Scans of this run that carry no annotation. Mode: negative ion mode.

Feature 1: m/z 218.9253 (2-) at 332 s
{"mz": [160.8418, 174.9894, 201.8348, 198.9994, 178.9925, 198.9816, 129.8665, 184.8765, 202.8864, 201.8790, 170.9872, 132.9901, 190.9924, 175.0371, 127.8694, 161.8560, 158.8920, 154.9917], "relInt": [100.00, 43.47, 41.35, 34.81, 28.60, 23.74, 21.08, 17.50, 15.78, 14.89, 14.59, 11.61, 11.00, 10.97, 10.13, 9.53, 9.52, 9.16]}

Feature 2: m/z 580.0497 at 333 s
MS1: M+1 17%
{"mz": [580.0500, 367.0355, 560.0429, 559.0346, 491.0449, 540.0373, 178.8411, 528.3954, 471.0195], "relInt": [100.00, 5.72, 2.24, 1.31, 1.11, 0.68, 0.55, 0.54, 0.54]}

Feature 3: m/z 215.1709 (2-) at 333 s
{"mz": [125.8724, 157.8625, 194.9877, 182.8595, 166.9917, 126.8802, 219.0959, 170.8701, 122.8929, 128.9949, 197.1180, 186.8973, 159.0419, 116.9949, 195.0062, 153.1284], "relInt": [100.00, 27.81, 14.27, 11.07, 9.84, 6.94, 5.09, 4.16, 4.11, 4.10, 4.09, 3.79, 3.25, 3.01, 2.81, 2.74]}

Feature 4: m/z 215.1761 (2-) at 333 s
{"mz": [125.8724, 157.8624, 194.9875, 182.8585, 166.9918, 126.8803, 219.0934, 122.8935, 128.9948, 195.0057, 159.0424, 60.5738, 170.8702, 153.1273, 186.8971, 171.1024, 197.1176], "relInt": [100.00, 27.71, 17.33, 10.64, 7.64, 6.77, 6.65, 5.79, 4.33, 3.80, 3.08, 2.96, 2.90, 2.68, 2.64, 2.51, 2.49]}

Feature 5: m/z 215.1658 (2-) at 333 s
{"mz": [125.8724, 157.8626, 194.9875, 126.8803, 182.8597, 166.9919, 122.8933, 128.9953, 170.8705, 195.0070, 219.0787, 116.9951, 215.1658, 153.1284, 219.1032, 159.0428, 60.5721], "relInt": [100.00, 29.93, 12.29, 9.19, 8.00, 6.16, 3.83, 3.64, 3.28, 3.13, 3.03, 2.77, 2.71, 2.64, 2.59, 2.46, 2.21]}

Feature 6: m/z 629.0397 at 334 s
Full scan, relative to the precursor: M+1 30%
{"mz": [629.0396, 215.0482, 215.0112, 60.9273, 301.7100, 215.0778, 214.9525, 481.0064, 323.1186, 214.9824, 175.1165, 423.3622, 93.9454, 117.9860, 160.8424, 115.8533, 233.9611], "relInt": [100.00, 10.68, 9.78, 3.92, 3.29, 3.02, 2.47, 2.33, 2.00, 1.77, 1.68, 1.66, 1.64, 1.59, 1.55, 1.48, 1.44]}

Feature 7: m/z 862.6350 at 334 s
{"mz": [219.1003, 173.0148, 181.7953, 349.1454], "relInt": [100.00, 26.79, 26.43, 19.63]}

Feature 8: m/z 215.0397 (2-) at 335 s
{"mz": [125.8724, 157.8624, 194.9875, 182.8586, 166.9924, 219.1365, 126.8805, 186.8977, 128.9953, 170.8711, 122.8936, 195.0061, 197.1188, 153.1282, 61.9873, 175.0015, 159.0427, 60.5762], "relInt": [100.00, 30.22, 22.30, 16.58, 11.22, 8.23, 6.42, 5.49, 5.46, 5.36, 5.22, 4.62, 3.74, 3.52, 3.49, 3.35, 3.29, 2.88]}

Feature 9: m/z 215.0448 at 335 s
{"mz": [3594.8506, 3935.5085, 1004.0668, 2091.9436, 1834.3057, 1352.4084, 1005.9033, 422.3703, 786.0961, 656.8549], "relInt": [100.00, 91.46, 83.35, 82.42, 76.32, 71.29, 70.65, 66.55, 65.38, 64.36]}

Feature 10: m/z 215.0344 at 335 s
{"mz": [5611.0396, 4436.3345, 3113.9275, 820.9402, 1117.1815, 1042.3472, 504.2056], "relInt": [100.00, 68.16, 65.19, 63.57, 63.09, 58.15, 53.03]}

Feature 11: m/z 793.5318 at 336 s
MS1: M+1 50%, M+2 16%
{"mz": [279.2335, 793.5297, 513.2901, 60.9266, 96.9593, 701.4510, 80.9500, 55.9530], "relInt": [100.00, 41.58, 9.63, 6.82, 5.02, 3.84, 2.61, 2.43]}

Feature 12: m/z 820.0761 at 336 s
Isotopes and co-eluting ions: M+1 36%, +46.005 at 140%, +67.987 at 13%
{"mz": [820.0779, 305.2490, 60.9278, 701.5341, 589.8478, 241.3000, 172.8480], "relInt": [100.00, 73.54, 33.08, 20.54, 14.56, 13.90, 13.48]}

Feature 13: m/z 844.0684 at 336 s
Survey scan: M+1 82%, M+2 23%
{"mz": [215.7657, 60.7693, 844.0642, 88.1828, 63.4151, 58.7990, 121.4789, 542.9302, 122.6999], "relInt": [100.00, 25.12, 12.34, 9.21, 9.15, 8.98, 8.86, 8.71, 8.06]}

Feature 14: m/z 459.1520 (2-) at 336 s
{"mz": [245.0910, 459.1501, 60.9277, 160.8420, 164.8356, 87.8932, 156.2027, 438.9971, 418.9806, 89.4606, 70.2937, 110.5043, 50.9316], "relInt": [100.00, 23.28, 7.45, 4.56, 4.54, 4.23, 4.17, 4.14, 3.84, 3.61, 3.60, 3.56, 3.23]}

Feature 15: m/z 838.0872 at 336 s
{"mz": [838.0862, 60.9228, 301.7053, 701.5829, 374.2489, 612.2953, 507.8839], "relInt": [100.00, 79.00, 64.75, 46.39, 41.75, 39.58, 35.69]}

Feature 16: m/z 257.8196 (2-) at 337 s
{"mz": [221.8425, 219.8455, 257.8191], "relInt": [100.00, 48.02, 2.55]}

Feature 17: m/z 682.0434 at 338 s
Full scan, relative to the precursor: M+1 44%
{"mz": [453.0341, 682.0428, 213.0145, 143.0110, 650.0491, 229.0108, 60.9251, 60.9281, 239.0117, 243.7623, 196.9269, 648.7214, 112.1355, 177.1126, 336.4061, 348.8151], "relInt": [100.00, 56.40, 32.79, 17.60, 8.64, 6.26, 5.81, 5.28, 5.17, 4.78, 4.75, 4.52, 4.45, 4.17, 3.95, 3.72]}

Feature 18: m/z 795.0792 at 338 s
{"mz": [216.0827, 279.2338, 280.2374, 795.0813, 216.0566, 60.0657, 192.7722, 113.0790, 91.0990], "relInt": [100.00, 89.94, 74.95, 50.63, 42.04, 15.10, 14.43, 12.67, 12.56]}

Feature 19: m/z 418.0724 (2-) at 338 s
{"mz": [162.8386, 418.0750, 215.7192, 160.8421, 60.7741], "relInt": [100.00, 31.49, 15.30, 3.71, 3.44]}

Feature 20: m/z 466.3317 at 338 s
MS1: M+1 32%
{"mz": [466.3312, 78.9581, 140.0112, 160.8417, 405.2788, 162.8393, 146.9386, 125.8723, 190.9267, 447.0085, 453.1941, 109.9622, 335.9090], "relInt": [100.00, 56.40, 43.90, 25.15, 21.84, 5.90, 5.64, 4.04, 3.66, 3.39, 2.94, 2.64, 2.52]}

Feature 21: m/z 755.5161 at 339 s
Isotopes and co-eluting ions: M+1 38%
{"mz": [241.2176, 755.5103, 737.0253, 308.0188, 325.1980], "relInt": [100.00, 36.69, 10.31, 9.86, 8.53]}

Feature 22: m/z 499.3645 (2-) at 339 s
{"mz": [215.5363, 162.8385, 125.0965, 255.2321, 164.8355, 187.0970, 60.7993, 261.1354, 60.8023, 479.0006, 97.2278, 62.4478, 54.4562, 330.4365, 63.9620, 94.7556, 146.3141, 123.7483], "relInt": [100.00, 63.57, 51.66, 40.19, 39.36, 22.61, 14.21, 12.24, 9.28, 8.61, 8.32, 7.82, 7.37, 7.35, 7.29, 7.27, 7.02, 6.95]}

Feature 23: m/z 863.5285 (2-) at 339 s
{"mz": [216.0790, 60.7320, 213.0143, 216.1042, 132.4169, 112.4477, 435.0202, 62.6012], "relInt": [100.00, 32.52, 30.25, 26.87, 14.66, 14.63, 14.47, 11.51]}

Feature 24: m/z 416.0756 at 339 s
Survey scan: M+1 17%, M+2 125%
{"mz": [160.8416, 416.0758, 216.0710, 381.1044, 162.8385, 125.8726, 216.0975], "relInt": [100.00, 28.05, 9.01, 3.36, 2.70, 2.20, 2.11]}

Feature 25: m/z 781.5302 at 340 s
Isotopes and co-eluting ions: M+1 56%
{"mz": [267.2338, 781.5255, 763.6136, 222.7707, 613.5629, 76.9255], "relInt": [100.00, 46.73, 11.58, 11.38, 10.19, 9.19]}

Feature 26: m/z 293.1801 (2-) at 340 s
{"mz": [293.1797, 96.9591, 272.9971, 252.9899, 301.6559, 60.9255, 244.9818, 264.9912, 92.9946, 59.3102, 233.0031, 227.6285], "relInt": [100.00, 51.51, 5.51, 2.96, 2.85, 2.16, 1.65, 1.37, 1.23, 1.12, 1.08, 1.04]}

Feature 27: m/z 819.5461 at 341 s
{"mz": [305.2482, 819.5394, 315.9710, 526.4846, 402.8345], "relInt": [100.00, 31.98, 20.25, 18.30, 16.58]}

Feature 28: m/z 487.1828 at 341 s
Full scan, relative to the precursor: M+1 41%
{"mz": [259.1067, 73.0397, 487.1836, 217.0227, 125.8725, 85.0398, 301.6976, 291.1729, 414.1622, 447.0010, 173.0583, 424.4189], "relInt": [100.00, 71.53, 66.02, 43.46, 10.41, 9.64, 8.78, 8.71, 8.52, 8.46, 8.21, 7.86]}

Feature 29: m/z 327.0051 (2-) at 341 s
{"mz": [327.0056, 307.0014, 217.0058, 286.9900, 240.9905, 60.6578, 247.0008, 255.2337, 301.6648, 57.0163, 82.4531, 82.8282, 55.3313, 60.4021], "relInt": [100.00, 26.88, 15.91, 10.50, 3.81, 3.18, 2.32, 2.25, 2.22, 1.80, 1.79, 1.79, 1.77, 1.72]}

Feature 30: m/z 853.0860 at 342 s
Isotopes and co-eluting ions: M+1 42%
{"mz": [853.0809, 218.9704, 218.9960, 213.0152, 444.1073, 282.1345, 72.9672, 93.9990], "relInt": [100.00, 71.88, 34.11, 28.96, 20.52, 18.62, 17.58, 16.53]}

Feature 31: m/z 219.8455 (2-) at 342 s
{"mz": [219.8454, 160.8416, 201.8348, 202.8866, 129.8663, 184.8764, 201.8792, 159.8938], "relInt": [100.00, 11.98, 2.73, 1.82, 1.54, 1.43, 1.16, 0.50]}

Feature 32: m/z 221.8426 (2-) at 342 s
{"mz": [221.8425, 162.8386, 203.8317, 176.8367, 186.8729, 204.8834, 218.9911, 202.8871, 201.8785, 219.8450, 184.8761, 219.0145], "relInt": [100.00, 20.47, 2.75, 2.48, 1.14, 1.04, 0.88, 0.72, 0.64, 0.54, 0.52, 0.52]}

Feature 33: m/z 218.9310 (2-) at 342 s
{"mz": [160.8417, 174.9896, 201.8350, 178.9923, 198.9816, 198.9998, 170.9868, 190.9915, 129.8667, 201.8791, 175.0372, 184.8766, 202.8869, 132.9900, 60.9340, 60.9311, 146.9711, 143.8981], "relInt": [100.00, 27.78, 25.05, 18.25, 17.13, 14.98, 14.59, 11.83, 10.04, 9.85, 8.74, 8.72, 7.42, 6.02, 5.66, 4.79, 4.70, 4.64]}

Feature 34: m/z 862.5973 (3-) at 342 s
{"mz": [301.6600, 702.3090, 1421.6245], "relInt": [100.00, 48.16, 31.34]}

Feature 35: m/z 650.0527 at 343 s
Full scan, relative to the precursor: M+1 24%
{"mz": [650.0502, 213.0143, 218.1485, 435.0218, 436.0262, 157.0091, 269.0612], "relInt": [100.00, 18.95, 17.77, 11.54, 9.99, 3.79, 3.58]}

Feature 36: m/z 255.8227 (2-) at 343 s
{"mz": [219.8455, 215.5573], "relInt": [100.00, 3.16]}

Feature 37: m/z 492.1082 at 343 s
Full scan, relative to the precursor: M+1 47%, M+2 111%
{"mz": [160.8416, 220.8532, 456.1338, 215.9611, 162.8389, 202.8875, 184.8773, 215.9860, 202.8429, 313.1764, 217.8674, 462.8659, 369.2715, 407.0222], "relInt": [100.00, 51.07, 38.77, 34.50, 8.36, 7.18, 6.86, 6.43, 6.09, 5.73, 5.22, 4.84, 4.47, 3.94]}

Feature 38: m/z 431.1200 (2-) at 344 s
{"mz": [231.0749, 215.2390, 199.0376, 173.0578, 411.0046, 60.8589, 162.8392, 431.1248, 215.2643, 370.9922, 160.8417, 231.0977, 390.9924, 152.9958, 187.0971, 169.8251, 165.4004, 195.8692], "relInt": [100.00, 72.87, 64.01, 41.07, 21.95, 17.95, 17.90, 17.77, 17.73, 11.35, 11.21, 8.95, 8.79, 7.85, 7.71, 6.79, 6.69, 6.68]}

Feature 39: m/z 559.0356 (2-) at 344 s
{"mz": [559.0358, 215.2326, 60.8586, 539.0301, 411.0017, 60.8556, 96.8140, 251.2362, 108.8109, 64.6196, 107.7849], "relInt": [100.00, 26.88, 4.37, 3.03, 2.74, 2.34, 2.03, 2.01, 1.90, 1.81, 1.74]}

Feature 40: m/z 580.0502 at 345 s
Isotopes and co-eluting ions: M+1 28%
{"mz": [580.0502, 367.0356, 560.0426, 559.0336, 491.0429, 471.0335, 160.8421, 453.2455, 472.0284, 77.9241], "relInt": [100.00, 7.74, 2.57, 1.64, 1.46, 1.14, 1.02, 0.93, 0.91, 0.75]}

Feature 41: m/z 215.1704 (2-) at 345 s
{"mz": [125.8725, 157.8625, 194.9873, 182.8603, 166.9926, 126.8805, 219.0988, 122.8935, 195.0067, 170.8704, 128.9952, 153.1279, 197.1183, 175.0008, 159.0430, 60.5745, 186.8979], "relInt": [100.00, 32.13, 18.05, 12.23, 10.49, 7.28, 6.69, 5.44, 4.73, 4.16, 3.34, 3.16, 3.08, 2.97, 2.84, 2.76, 2.40]}

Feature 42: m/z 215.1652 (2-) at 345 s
{"mz": [125.8724, 157.8625, 194.9873, 182.8600, 166.9927, 219.0981, 126.8803, 153.1276, 128.9949, 195.0072, 122.8934, 186.8979, 170.8703, 159.0414, 171.1374, 116.9952], "relInt": [100.00, 30.74, 16.04, 10.12, 9.21, 7.89, 7.78, 5.41, 4.79, 4.73, 4.47, 3.92, 3.54, 2.58, 2.31, 2.24]}

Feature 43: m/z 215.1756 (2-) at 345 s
{"mz": [125.8724, 157.8626, 194.9876, 182.8588, 166.9923, 126.8804, 219.0870, 170.8707, 128.9950, 122.8936, 186.8979, 159.0429, 195.0063, 60.5729, 116.9950, 197.1187, 167.0100, 153.1283], "relInt": [100.00, 27.34, 13.53, 9.53, 8.39, 7.75, 6.55, 4.64, 4.59, 3.97, 3.84, 3.18, 2.64, 2.54, 2.33, 2.24, 2.03, 2.02]}

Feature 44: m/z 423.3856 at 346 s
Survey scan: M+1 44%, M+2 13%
{"mz": [423.3854, 215.0499, 215.0251, 60.9318, 60.9285, 128.8765, 362.9882, 402.9915, 166.8335, 58.9279], "relInt": [100.00, 11.35, 2.21, 1.70, 1.48, 1.00, 0.97, 0.88, 0.75, 0.72]}

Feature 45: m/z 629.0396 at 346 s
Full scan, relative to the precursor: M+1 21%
{"mz": [629.0391, 215.9421, 215.9174, 609.0367, 458.2863, 309.0547], "relInt": [100.00, 16.22, 3.65, 2.45, 2.00, 1.71]}

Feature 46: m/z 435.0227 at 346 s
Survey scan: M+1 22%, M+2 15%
{"mz": [435.0234, 215.9199, 415.0216, 327.0053, 347.0119, 152.9950, 374.9879, 215.9527, 395.0087, 60.9283, 228.2250, 215.8888, 228.2562, 162.8376, 145.8725], "relInt": [100.00, 3.05, 2.50, 2.35, 1.93, 1.34, 1.24, 1.14, 0.99, 0.95, 0.74, 0.64, 0.59, 0.57, 0.54]}

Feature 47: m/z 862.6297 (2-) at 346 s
{"mz": [218.9963, 213.0147, 60.5766, 82.4481, 395.8990, 301.6654, 388.5873, 125.6595, 345.9026, 70.8513], "relInt": [100.00, 62.44, 41.32, 27.46, 26.79, 26.18, 24.53, 23.89, 23.68, 22.28]}

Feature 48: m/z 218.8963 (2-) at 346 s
{"mz": [160.8414, 174.9895, 201.8354, 178.9933, 199.0004, 198.9817, 170.9867, 175.0370, 190.9920, 154.9919, 129.8669, 127.8694, 201.8791, 60.5763, 237.8569, 158.8922, 61.9871, 174.9742], "relInt": [100.00, 33.63, 24.90, 22.74, 21.40, 18.18, 13.73, 13.68, 12.29, 11.19, 9.81, 9.52, 8.48, 7.39, 7.21, 6.75, 6.31, 5.97]}

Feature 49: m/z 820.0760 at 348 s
{"mz": [305.2486, 820.0754, 306.2535, 60.9279, 702.1425, 80.0447, 136.8718], "relInt": [100.00, 55.66, 26.05, 12.01, 11.97, 7.51, 7.27]}

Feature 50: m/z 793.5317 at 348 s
{"mz": [216.0463, 279.2335, 793.5201, 301.7069, 533.3148, 640.9025, 318.1481, 84.9827], "relInt": [100.00, 56.35, 27.61, 19.24, 12.68, 10.80, 10.70, 9.60]}

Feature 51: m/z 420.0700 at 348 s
{"mz": [164.8356, 420.0700, 162.8386, 383.1044], "relInt": [100.00, 35.40, 7.25, 2.53]}

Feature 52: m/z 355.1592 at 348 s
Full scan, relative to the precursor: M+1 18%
{"mz": [116.9276, 355.1576, 99.9249, 115.9199, 100.9327, 84.9376, 60.9270, 314.9875, 334.9921, 301.7055, 343.1598, 327.9829, 311.1686], "relInt": [100.00, 75.05, 48.75, 19.19, 15.91, 10.42, 9.14, 7.65, 7.46, 5.89, 4.99, 4.43, 3.42]}

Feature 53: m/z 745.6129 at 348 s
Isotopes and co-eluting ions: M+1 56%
{"mz": [60.9227, 701.5766, 741.6099, 246.0461, 693.4022, 246.1108, 109.9351], "relInt": [100.00, 58.15, 43.26, 40.38, 39.09, 36.52, 34.84]}

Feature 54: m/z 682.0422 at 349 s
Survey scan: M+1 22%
{"mz": [453.0341, 682.0424, 213.0146, 143.0106, 218.1270, 218.1014, 229.0097, 650.0597, 502.3320, 388.0265, 85.9082], "relInt": [100.00, 53.76, 35.45, 20.29, 12.46, 10.26, 5.61, 5.46, 4.80, 4.24, 4.08]}

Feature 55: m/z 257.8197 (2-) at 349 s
{"mz": [221.8425, 219.8455, 215.6590, 257.8197], "relInt": [100.00, 47.46, 3.62, 2.95]}

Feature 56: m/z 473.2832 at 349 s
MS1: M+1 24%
{"mz": [473.2836, 60.9276, 301.7044, 205.1594, 404.9877, 392.9820, 59.8871, 60.9244, 185.7731, 162.8391, 432.9959], "relInt": [100.00, 4.76, 4.36, 3.99, 2.00, 1.94, 1.93, 1.93, 1.80, 1.65, 1.60]}

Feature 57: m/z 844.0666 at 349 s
{"mz": [215.6313, 60.7865, 60.4400, 410.0535, 165.2526, 135.6941, 156.2095], "relInt": [100.00, 17.10, 9.40, 8.78, 7.73, 7.42, 7.32]}

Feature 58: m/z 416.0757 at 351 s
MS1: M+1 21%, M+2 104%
{"mz": [160.8416, 416.0759, 381.1061], "relInt": [100.00, 30.08, 3.10]}

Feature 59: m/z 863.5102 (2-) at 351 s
{"mz": [215.9970, 435.0198, 650.0524, 183.7108, 407.4621, 207.9079, 174.9837], "relInt": [100.00, 19.66, 14.57, 11.03, 10.87, 10.83, 9.43]}

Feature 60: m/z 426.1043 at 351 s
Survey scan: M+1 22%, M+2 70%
{"mz": [125.8725, 381.1063, 157.8627, 126.8804, 216.2108, 378.1269, 426.1035, 216.2368], "relInt": [100.00, 51.86, 25.17, 15.58, 10.31, 5.82, 4.20, 3.40]}

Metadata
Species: Danio rerio
Instrument: Thermo Q Exactive HF-X Orbitrap
Sample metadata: genotype: tango2 mutant; method: reversed phase C18, positive/negative switching, lipidomics; time: 4 weeks; material: muscle; chromatography: Reversed phase; ACQUITY UPLC BEH C18 (100 x 2.1mm,1.7um)
Title: Lipidomics of Tango2 Deficient and Wildtype Zebrafish Muscle Tissue
Repository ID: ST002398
